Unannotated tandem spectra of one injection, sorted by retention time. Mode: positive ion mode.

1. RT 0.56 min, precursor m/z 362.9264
97.012  2 | 202.078  100 | 203.085  18 | 270.986  6.

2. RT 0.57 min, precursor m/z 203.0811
82.014  5 | 97.101  8 | 100.025  7 | 120.878  5 | 125.096  10 | 132.065  19 | 179.981  12 | 197.992  19 | 203.084  100.

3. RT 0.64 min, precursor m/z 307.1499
56.902  3 | 123.080  3 | 136.990  3 | 187.800  3 | 202.078  100 | 203.084  18 | 235.107  5 | 253.118  5 | 275.126  3 | 275.161  3 | 289.082  3 | 289.120  4 | 289.139  6 | 307.151  24.

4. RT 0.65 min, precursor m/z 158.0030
79.021  3 | 97.008  13 | 98.060  2 | 106.992  20 | 125.003  100 | 139.018  2 | 148.018  4 | 158.003  9.

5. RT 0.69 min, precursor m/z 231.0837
72.081  3 | 107.085  3 | 109.065  3 | 111.044  3 | 139.039  3 | 139.112  3 | 202.078  100 | 203.085  18 | 206.115  3 | 217.143  5 | 231.084  92.

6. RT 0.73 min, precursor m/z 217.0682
95.038  3 | 119.086  2 | 121.079  2 | 125.096  3 | 137.058  3 | 182.002  3 | 202.078  100 | 203.084  21 | 217.068  78.

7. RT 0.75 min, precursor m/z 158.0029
97.008  13 | 106.992  20 | 125.003  100 | 148.019  3 | 158.003  9.

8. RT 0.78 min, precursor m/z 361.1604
120.024  3 | 121.044  2 | 126.065  3 | 164.947  2 | 202.078  100 | 203.085  20 | 361.160  33.

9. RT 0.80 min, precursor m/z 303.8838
115.876  2 | 117.964  2 | 174.862  2 | 175.047  2 | 180.889  3 | 190.872  3 | 202.078  100 | 203.085  17 | 208.883  24 | 208.894  3 | 208.954  3 | 216.236  2 | 226.894  40 | 280.868  25.

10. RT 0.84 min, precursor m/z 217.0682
57.075  1 | 70.894  1 | 107.085  2 | 111.044  2 | 121.101  2 | 125.096  2 | 139.039  1 | 139.112  1 | 182.800  1 | 200.974  1 | 202.078  42 | 203.083  7 | 217.068  100.

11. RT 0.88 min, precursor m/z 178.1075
60.044  42 | 74.060  14 | 83.086  17 | 84.045  18 | 85.029  21 | 86.060  19 | 88.022  35 | 97.101  14 | 104.071  51 | 125.096  14 | 128.071  31 | 146.081  100 | 172.943  14 | 178.108  39.

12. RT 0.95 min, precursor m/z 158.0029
78.997  3 | 97.008  10 | 106.992  32 | 125.003  100 | 158.003  9.

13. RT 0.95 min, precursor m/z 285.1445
52.932  3 | 60.016  3 | 133.881  4 | 135.044  5 | 198.096  4 | 202.078  100 | 203.085  22 | 240.106  8 | 240.143  5 | 271.125  16.

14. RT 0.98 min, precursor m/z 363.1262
83.005  1 | 84.045  2 | 99.072  2 | 110.017  1 | 140.987  1 | 151.969  1 | 181.919  1 | 197.794  1 | 201.073  1 | 202.078  43 | 203.084  9 | 277.086  2 | 331.100  5 | 363.126  100.

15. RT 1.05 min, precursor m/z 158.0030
78.997  4 | 97.008  11 | 102.055  4 | 106.992  31 | 125.002  100 | 158.003  10.

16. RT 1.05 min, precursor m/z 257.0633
83.049  2 | 104.926  2 | 110.060  4 | 111.044  2 | 141.055  3 | 144.971  2 | 152.861  2 | 165.819  3 | 170.985  2 | 197.094  3 | 202.078  68 | 203.084  16 | 214.914  2 | 257.063  100.

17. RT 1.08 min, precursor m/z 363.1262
202.078  74 | 203.085  13 | 246.110  4 | 269.113  9 | 270.116  8 | 271.119  24 | 298.105  15 | 299.115  4 | 318.133  4 | 330.132  24 | 333.156  7 | 345.166  3 | 348.143  18 | 363.126  100.

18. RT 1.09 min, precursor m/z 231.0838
57.033  2 | 72.886  1 | 96.900  2 | 111.044  2 | 135.117  2 | 139.076  2 | 153.126  1 | 195.076  3 | 202.078  54 | 203.084  13 | 208.060  2 | 231.084  100.

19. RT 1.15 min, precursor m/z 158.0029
78.997  3 | 97.008  12 | 98.060  5 | 106.992  31 | 125.003  100 | 148.019  3 | 158.003  10.

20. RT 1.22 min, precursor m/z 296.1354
73.962  1 | 99.999  1 | 153.099  1 | 153.159  1 | 158.990  1 | 202.078  39 | 203.085  10 | 253.202  1 | 278.102  1 | 288.353  1 | 296.134  100.

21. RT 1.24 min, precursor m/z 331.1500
172.223  1 | 202.078  47 | 203.085  10 | 229.190  1 | 230.134  1 | 256.106  6 | 257.113  4 | 272.137  1 | 284.100  2 | 285.108  3 | 295.129  1 | 313.141  1 | 316.126  16 | 331.150  100.

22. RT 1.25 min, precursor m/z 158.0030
97.008  12 | 106.992  18 | 125.003  100 | 148.019  3 | 158.003  9.

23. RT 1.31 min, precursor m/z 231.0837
74.060  4 | 86.096  4 | 111.044  3 | 126.055  4 | 129.103  4 | 139.112  4 | 153.055  3 | 153.128  3 | 167.071  3 | 195.077  5 | 202.078  100 | 203.086  29 | 213.126  4 | 231.084  97.

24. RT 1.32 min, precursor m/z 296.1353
121.154  2 | 136.076  4 | 202.078  100 | 203.085  19 | 234.111  2 | 296.135  46.

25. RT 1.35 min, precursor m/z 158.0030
97.008  11 | 106.992  18 | 125.003  100 | 148.019  3 | 158.003  9.

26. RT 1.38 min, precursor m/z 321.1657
134.060  6 | 138.055  5 | 152.071  4 | 177.066  5 | 193.097  11 | 194.081  13 | 202.078  100 | 203.084  25 | 235.108  20 | 253.119  24 | 271.129  7 | 289.140  7 | 303.155  8 | 321.168  18.

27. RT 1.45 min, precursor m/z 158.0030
97.008  12 | 106.992  18 | 125.003  100 | 148.018  3 | 158.003  8.

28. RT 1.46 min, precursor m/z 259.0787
116.071  11 | 174.045  3 | 202.078  77 | 203.086  17 | 213.091  4 | 241.120  8 | 259.079  100.

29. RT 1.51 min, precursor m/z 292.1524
78.904  1 | 107.904  2 | 116.071  2 | 130.086  2 | 185.092  2 | 192.139  2 | 197.091  3 | 202.078  53 | 203.084  9 | 255.097  3 | 274.090  1 | 284.136  2 | 285.143  6 | 292.153  100.

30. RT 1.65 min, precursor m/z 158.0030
97.008  10 | 98.060  2 | 106.992  18 | 125.002  100 | 148.019  3 | 158.003  9.

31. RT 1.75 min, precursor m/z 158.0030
97.008  11 | 106.992  18 | 125.003  100 | 148.018  4 | 158.003  8.

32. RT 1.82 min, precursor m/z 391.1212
72.081  1 | 98.886  1 | 154.080  1 | 202.078  44 | 203.085  9 | 215.090  1 | 272.089  1 | 317.104  1 | 333.947  1 | 349.251  1 | 359.097  4 | 373.103  3 | 391.122  100.

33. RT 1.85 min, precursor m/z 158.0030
97.008  11 | 106.992  19 | 125.003  100 | 148.019  3 | 158.003  8.

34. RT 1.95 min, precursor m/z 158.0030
97.008  12 | 106.992  19 | 125.002  100 | 126.091  3 | 148.019  5 | 158.003  10.

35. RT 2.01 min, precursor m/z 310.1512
84.081  2 | 202.078  54 | 203.084  11 | 232.097  2 | 264.122  3 | 274.071  2 | 278.124  5 | 292.082  6 | 292.100  2 | 292.118  4 | 292.136  2 | 292.155  4 | 293.114  5 | 310.151  100.

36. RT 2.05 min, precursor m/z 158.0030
97.008  13 | 106.992  18 | 125.003  100 | 148.018  5 | 158.003  8.

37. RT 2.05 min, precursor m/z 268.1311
70.065  5 | 90.896  3 | 93.036  3 | 111.044  4 | 136.062  5 | 152.070  5 | 180.102  7 | 202.078  100 | 203.085  26 | 208.133  5 | 212.092  5 | 250.107  9 | 250.144  10 | 268.132  80.

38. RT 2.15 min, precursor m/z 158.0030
97.008  12 | 106.992  17 | 125.003  100 | 148.019  4 | 158.003  9.

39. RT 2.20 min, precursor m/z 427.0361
202.078  17 | 203.083  3 | 212.056  2 | 213.087  1 | 241.118  2 | 244.082  1 | 257.078  1 | 269.113  29 | 271.129  12 | 285.109  3 | 299.124  4 | 300.132  2 | 409.122  2 | 427.036  100.

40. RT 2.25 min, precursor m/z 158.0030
97.008  11 | 101.017  14 | 106.992  17 | 125.002  100 | 130.008  2 | 148.018  4 | 158.003  8.

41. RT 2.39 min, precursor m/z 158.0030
78.997  4 | 97.008  9 | 98.060  37 | 106.992  28 | 125.002  100 | 148.019  4 | 158.003  8.

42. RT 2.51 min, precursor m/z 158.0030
78.997  3 | 97.008  11 | 98.060  4 | 106.992  32 | 125.003  100 | 140.107  4 | 148.019  6 | 158.003  11.

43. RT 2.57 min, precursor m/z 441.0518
202.078  12 | 203.084  2 | 223.107  2 | 226.071  2 | 227.103  1 | 258.097  2 | 267.134  2 | 283.129  29 | 285.144  15 | 299.124  4 | 313.139  5 | 314.147  2 | 426.029  1 | 441.052  100.

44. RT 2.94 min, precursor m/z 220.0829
119.049  4 | 162.055  6 | 162.091  6 | 176.107  14 | 178.086  5 | 178.122  5 | 190.086  15 | 194.081  6 | 194.118  4 | 202.078  56 | 203.084  10 | 204.066  13 | 204.102  100 | 204.138  6.

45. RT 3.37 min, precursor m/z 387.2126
129.091  2 | 202.078  11 | 203.083  2 | 244.105  2 | 257.114  1 | 281.117  1 | 285.145  17 | 312.168  2 | 313.176  1 | 341.101  1 | 341.137  1 | 341.172  1 | 372.189  9 | 387.213  100.

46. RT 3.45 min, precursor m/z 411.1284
202.078  100 | 203.084  18 | 269.114  19 | 329.102  14 | 333.098  14 | 347.110  21 | 365.126  18 | 375.109  15 | 375.146  15 | 379.114  15 | 379.150  22 | 393.123  23 | 393.165  25 | 411.133  63.

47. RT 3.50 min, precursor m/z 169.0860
43.018  9 | 69.033  6 | 81.070  17 | 95.049  9 | 95.086  10 | 97.065  5 | 109.065  73 | 111.044  30 | 123.080  42 | 127.075  23 | 141.055  6 | 141.091  8 | 151.075  29 | 169.086  100.

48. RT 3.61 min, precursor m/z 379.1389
202.078  100 | 203.085  26 | 273.111  14 | 301.107  10 | 305.103  11 | 315.121  20 | 319.118  11 | 333.095  13 | 333.136  19 | 343.116  13 | 347.124  25 | 361.094  11 | 361.133  35 | 361.174  15.

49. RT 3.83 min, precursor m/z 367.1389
70.065  15 | 187.108  8 | 188.082  9 | 202.078  41 | 203.084  8 | 243.101  8 | 275.127  7 | 303.121  15 | 321.134  8 | 322.140  100 | 331.115  9 | 335.124  16 | 349.131  20 | 367.135  9.

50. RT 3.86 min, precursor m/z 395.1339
202.078  76 | 203.083  16 | 271.095  14 | 285.113  14 | 289.104  17 | 317.103  14 | 331.116  23 | 349.125  27 | 359.114  20 | 363.118  19 | 363.152  19 | 377.127  42 | 377.167  18 | 395.136  100.

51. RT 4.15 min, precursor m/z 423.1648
202.078  100 | 203.084  21 | 271.097  11 | 299.127  12 | 317.103  10 | 359.112  16 | 359.146  13 | 373.133  10 | 377.126  13 | 377.161  20 | 387.145  11 | 391.152  22 | 405.117  22 | 405.165  37.

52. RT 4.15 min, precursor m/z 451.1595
202.078  100 | 203.084  24 | 355.118  10 | 387.109  10 | 387.147  12 | 391.146  9 | 401.126  11 | 405.158  15 | 415.141  14 | 419.142  19 | 433.114  13 | 433.154  38 | 433.195  10 | 451.164  88.

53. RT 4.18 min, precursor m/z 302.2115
70.065  1 | 83.902  1 | 127.075  1 | 142.086  2 | 163.075  1 | 202.078  42 | 203.083  8 | 210.113  1 | 213.992  2 | 224.128  1 | 242.081  1 | 267.124  2 | 284.056  1 | 302.212  100.

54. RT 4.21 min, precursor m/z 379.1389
202.078  81 | 203.085  18 | 255.101  14 | 269.116  14 | 273.111  12 | 287.128  18 | 301.105  22 | 315.121  21 | 333.131  26 | 343.116  15 | 347.122  19 | 361.131  31 | 361.168  19 | 379.141  100.

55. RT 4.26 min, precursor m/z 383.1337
202.078  100 | 203.085  17 | 231.101  14 | 259.096  13 | 277.107  16 | 287.091  14 | 305.101  19 | 319.116  19 | 337.124  17 | 347.112  16 | 351.108  13 | 365.121  25 | 365.163  13 | 383.129  51.

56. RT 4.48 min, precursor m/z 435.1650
202.078  77 | 203.084  18 | 269.117  9 | 343.117  10 | 357.098  9 | 357.135  12 | 371.150  13 | 389.125  10 | 389.161  15 | 403.108  9 | 403.148  15 | 417.121  14 | 417.159  24 | 435.168  100.

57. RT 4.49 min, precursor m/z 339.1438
111.080  18 | 196.097  26 | 202.078  100 | 203.084  19 | 215.107  13 | 219.102  14 | 233.081  16 | 233.117  15 | 247.096  20 | 261.111  24 | 275.127  25 | 293.136  23 | 303.123  18 | 321.133  25.

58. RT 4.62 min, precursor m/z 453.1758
202.078  100 | 203.084  14 | 329.102  14 | 357.135  13 | 375.105  15 | 375.142  14 | 389.161  15 | 403.144  14 | 407.172  14 | 417.156  19 | 421.160  17 | 435.132  20 | 435.171  21 | 453.179  56.

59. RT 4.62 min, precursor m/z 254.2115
177.091  4 | 180.102  4 | 194.082  9 | 194.091  4 | 194.118  5 | 198.081  9 | 202.078  100 | 203.085  23 | 208.106  4 | 222.076  9 | 222.113  11 | 236.128  7 | 237.111  4 | 254.212  80.

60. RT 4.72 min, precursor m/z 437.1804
202.078  100 | 203.084  22 | 313.106  16 | 331.116  15 | 359.111  22 | 373.129  17 | 377.125  16 | 391.141  19 | 401.125  15 | 401.161  22 | 405.116  19 | 419.134  34 | 419.174  23 | 437.184  86.

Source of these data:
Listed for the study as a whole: Synechococcus, environmental samples
Mass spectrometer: Orbitrap Exploris 480
Study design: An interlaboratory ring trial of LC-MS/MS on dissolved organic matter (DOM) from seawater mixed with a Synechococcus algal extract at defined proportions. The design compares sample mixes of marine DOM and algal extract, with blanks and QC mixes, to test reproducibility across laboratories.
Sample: material: DOM extract with low algal extract (5 ug); method: Pos mode, MS2, Orbitrap Exploris 480, C18
Title: DOM Interlab Ring Trial LCMS - Lab 26
MassIVE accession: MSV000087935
